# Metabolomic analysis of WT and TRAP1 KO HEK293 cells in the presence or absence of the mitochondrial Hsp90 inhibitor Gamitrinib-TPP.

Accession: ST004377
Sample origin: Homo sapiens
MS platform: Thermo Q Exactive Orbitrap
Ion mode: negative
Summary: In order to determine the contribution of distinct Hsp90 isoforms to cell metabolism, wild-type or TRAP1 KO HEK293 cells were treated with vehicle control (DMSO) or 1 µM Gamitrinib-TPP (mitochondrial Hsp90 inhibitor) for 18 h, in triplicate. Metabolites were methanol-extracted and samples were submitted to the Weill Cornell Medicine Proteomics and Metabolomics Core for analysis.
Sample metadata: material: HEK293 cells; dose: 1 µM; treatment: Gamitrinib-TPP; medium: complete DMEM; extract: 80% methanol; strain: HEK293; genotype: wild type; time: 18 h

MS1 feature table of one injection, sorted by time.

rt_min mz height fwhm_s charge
13.58 174.041 1.7e5 6 -
13.58 723.926 7.3e4 17 -
13.58 330.060 6.3e4 17 -
13.58 311.971 4.7e4 21 -
13.58 271.931 4.1e4 10 -
13.58 412.858 4.0e4 35 -
13.58 313.463 4.0e4 10 -
13.60 272.924 2.1e5 31 -
13.60 252.491 1.7e5 13 -
13.60 165.019 1.5e5 21 -
13.60 294.485 1.4e5 14 -
13.60 256.910 1.4e5 51 -
13.60 416.967 8.7e4 13 -
13.60 146.010 5.7e4 18 -
13.60 337.000 5.2e4 20 -
13.63 392.858 2.9e5 25 -
13.63 332.891 2.8e5 25 1
13.63 314.056 2.6e5 13 -
13.63 312.464 2.2e5 17 2
13.63 296.870 2.0e5 30 -
13.63 527.972 1.9e5 17 -
13.63 316.877 1.4e5 30 -
13.63 603.969 1.4e5 17 -
13.63 350.901 1.2e5 29 -
13.63 274.873 1.1e5 29 -
13.63 256.918 9.7e4 35 -
13.63 358.887 7.0e4 30 -
13.63 647.923 6.9e4 18 -
13.63 609.967 6.7e4 17 -
13.63 174.993 5.5e4 73 -
13.63 361.453 5.0e4 17 -
13.63 376.844 4.9e4 23 -
13.63 282.462 4.7e4 13 -
13.63 472.823 4.7e4 43 -
13.63 516.973 3.8e4 12 -
13.63 301.475 3.7e4 14 -
13.63 565.958 3.6e4 13 -
13.63 627.939 3.1e4 6 -
13.63 350.458 2.8e4 9 -
13.65 217.003 3.4e5 61 -
13.65 315.880 1.9e5 30 -
13.65 311.470 1.7e5 17 -
13.65 410.868 1.4e5 25 -
13.65 434.814 1.2e5 25 -
13.65 281.464 9.7e4 13 -
13.65 225.985 5.5e4 14 -
13.65 316.026 3.5e4 13 -
13.67 255.913 2.2e5 49 -
13.67 625.952 1.9e5 18 -
13.67 357.071 9.2e4 20 -
13.67 280.910 7.9e4 42 -
13.67 745.908 6.1e4 17 -
13.67 583.969 4.3e4 12 -
13.67 149.061 3.3e4 51 -
13.69 542.928 7.1e4 12 -
13.69 470.835 6.5e4 27 -
13.69 452.824 5.9e4 27 -
13.69 393.857 5.1e4 23 -
13.71 167.997 9.4e4 24 -
13.71 325.185 6.4e4 73 -
13.71 260.910 6.3e4 64 -
13.71 558.953 5.2e4 12 -
13.71 512.791 3.3e4 21 -
13.71 254.900 3.0e4 23 -
13.71 435.814 2.9e4 10 -
13.71 312.823 2.8e4 30 -
13.73 480.973 1.5e5 16 -
13.73 500.973 1.0e5 16 -
13.73 356.899 7.4e4 63 -
13.73 311.169 6.5e4 80 -
13.73 254.928 6.2e4 61 -
13.73 139.938 5.1e4 25 -
13.73 316.886 4.3e4 48 -
13.73 314.011 3.7e4 17 -
13.73 549.953 3.5e4 14 -
13.73 205.072 3.3e4 162 -
13.73 166.054 3.0e4 44 -
13.73 276.092 2.9e4 9 -
13.76 171.041 3.6e4 322 -
13.76 134.025 3.2e4 16 -
13.76 161.036 2.6e4 17 -
13.76 160.025 2.6e4 20 -
13.78 174.041 2.1e5 5 -
13.78 154.982 2.7e4 9 -
13.80 408.879 2.4e5 46 -
13.80 273.013 2.1e5 14 -
13.80 294.881 1.1e5 44 -
13.80 742.079 8.4e4 14 -
13.80 486.857 6.4e4 40 -
13.80 410.957 4.1e4 8 -
13.80 347.919 4.0e4 59 -
13.80 296.959 3.5e4 10 -
13.80 428.887 3.3e4 18 -
13.80 488.846 3.2e4 16 -
13.80 198.992 3.0e4 7 -
13.82 332.980 2.8e5 14 -
13.82 275.089 2.3e5 14 -
13.82 278.921 7.8e4 63 -
13.82 162.956 7.6e4 22 -
13.82 158.010 6.9e4 17 -
